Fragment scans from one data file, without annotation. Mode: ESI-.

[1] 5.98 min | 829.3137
215.9701, 100% | 441.2692, 33% | 275.1900, 29% | 586.0128, 28% | 90.1258, 26%

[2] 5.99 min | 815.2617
215.8793, 100% | 303.8441, 24% | 253.7501, 19% | 440.2115, 18%

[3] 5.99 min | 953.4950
216.1099, 100% | 216.0850, 44% | 329.9922, 29% | 303.8250, 24% | 209.0995, 23% | 292.3604, 23%

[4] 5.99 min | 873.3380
216.0233, 100% | 215.9969, 44% | 365.0800, 25% | 154.8313, 23% | 666.9088, 22%

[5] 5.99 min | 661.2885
285.1259, 100% | 307.1082, 77% | 597.2311, 62% | 506.1866, 57% | 629.2596, 56% | 122.0611, 54% | 553.2491, 52% | 239.1201, 50% | 289.8409, 39% | 293.1300, 36% | 137.1677, 34% | 134.0442, 33%

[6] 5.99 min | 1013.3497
216.8882, 100% | 258.1865, 29% | 440.3154, 27% | 83.8118, 27% | 70.2166, 24% | 202.3023, 23% | 79.8201, 22%

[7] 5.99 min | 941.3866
216.6459, 100% | 70.7891, 31% | 83.7325, 27% | 198.7155, 27% | 100.0913, 27% | 169.4226, 24%

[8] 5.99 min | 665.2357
96.9604, 100% | 303.8339, 26% | 147.2895, 21% | 500.9311, 21% | 97.2736, 18%

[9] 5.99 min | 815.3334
215.8516, 100% | 696.8002, 20% | 374.1946, 18% | 429.7942, 18% | 303.8302, 16% | 154.0742, 16% | 114.8403, 16% | 168.0219, 15%

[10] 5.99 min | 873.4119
610.8680, 100% | 381.4170, 94% | 128.0052, 93% | 255.2503, 88% | 273.0307, 80%

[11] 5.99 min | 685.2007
215.8681, 100% | 215.8940, 45% | 659.8748, 32% | 425.2432, 28% | 536.4884, 27% | 629.5483, 27% | 452.2536, 26% | 187.1891, 26% | 67.8915, 23%

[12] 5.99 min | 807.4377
533.5891, 100% | 300.9822, 97% | 303.8479, 97% | 123.1482, 76%

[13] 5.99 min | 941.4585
215.7946, 100% | 122.7853, 18% | 556.9053, 17% | 250.1380, 17% | 316.4048, 16% | 69.4217, 16% | 118.5570, 15%

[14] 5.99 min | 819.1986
216.7592, 100% | 420.8766, 28% | 196.8162, 25% | 301.2038, 25% | 635.2511, 25% | 469.3741, 25% | 133.1639, 23%

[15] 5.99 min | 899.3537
409.9753, 100% | 468.8357, 97% | 303.8398, 96% | 95.5155, 93% | 163.4157, 83%

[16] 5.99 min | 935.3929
813.3589, 100% | 671.0610, 90% | 76.0385, 85% | 514.7407, 75% | 345.1440, 74%

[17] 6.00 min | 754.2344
372.2427, 100% | 220.7913, 98% | 519.5148, 98% | 350.0514, 92% | 95.8953, 89% | 105.9056, 88% | 271.9431, 81% | 92.1092, 80% | 69.1018, 75%

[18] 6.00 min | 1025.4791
303.8352, 100% | 404.4458, 51% | 86.1084, 50% | 582.6466, 48% | 761.8629, 47% | 226.9015, 46% | 81.9652, 45% | 136.8208, 43% | 200.2062, 43%

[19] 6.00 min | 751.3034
216.1304, 100% | 524.3158, 21% | 472.9771, 20% | 178.0879, 16% | 242.7368, 16% | 141.9731, 16% | 275.9698, 15%

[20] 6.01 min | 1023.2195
447.8077, 100% | 1013.5530, 94% | 543.9257, 92% | 649.8408, 89% | 420.5079, 86%

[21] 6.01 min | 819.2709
215.9323, 100% | 438.9326, 21% | 100.0847, 21% | 551.0678, 20% | 178.1497, 19% | 60.8991, 18% | 256.1280, 18% | 239.1899, 17%

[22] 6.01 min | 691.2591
216.6636, 100% | 109.9699, 29% | 60.7235, 28% | 85.0301, 26% | 151.2389, 25% | 54.2273, 24% | 196.2640, 24% | 199.2632, 23% | 60.7274, 23%

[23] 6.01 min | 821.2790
204.2014, 100% | 383.2722, 96% | 240.0058, 92% | 531.1097, 91%

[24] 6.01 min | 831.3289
215.8701, 100% | 737.8162, 22% | 739.2695, 20% | 738.5273, 19% | 635.2732, 18%

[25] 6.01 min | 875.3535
215.8856, 100% | 215.9112, 59% | 533.7473, 32% | 457.7766, 30% | 79.0668, 27%

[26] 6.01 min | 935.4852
216.3644, 100% | 216.3840, 81% | 216.3324, 63% | 216.4053, 41% | 376.3289, 34% | 116.4723, 33% | 150.9320, 32% | 289.5562, 32% | 218.5343, 30% | 144.7231, 28%

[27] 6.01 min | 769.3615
216.0879, 100% | 660.4428, 23% | 171.7989, 19% | 303.8350, 19%

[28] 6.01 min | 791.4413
299.1585, 100% | 158.1855, 100% | 395.3173, 99% | 82.8762, 92%

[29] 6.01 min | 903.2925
215.9059, 100% | 713.1364, 23% | 171.0993, 20% | 785.9515, 20% | 103.0948, 19%

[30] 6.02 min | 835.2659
216.3353, 100% | 216.3653, 99% | 216.3850, 81% | 317.5182, 40% | 64.1797, 36% | 361.4453, 36% | 300.2947, 35% | 97.5295, 35% | 120.2894, 34% | 205.4343, 34% | 148.4790, 34% | 168.8620, 34% | 155.4091, 34% | 59.7763, 33%
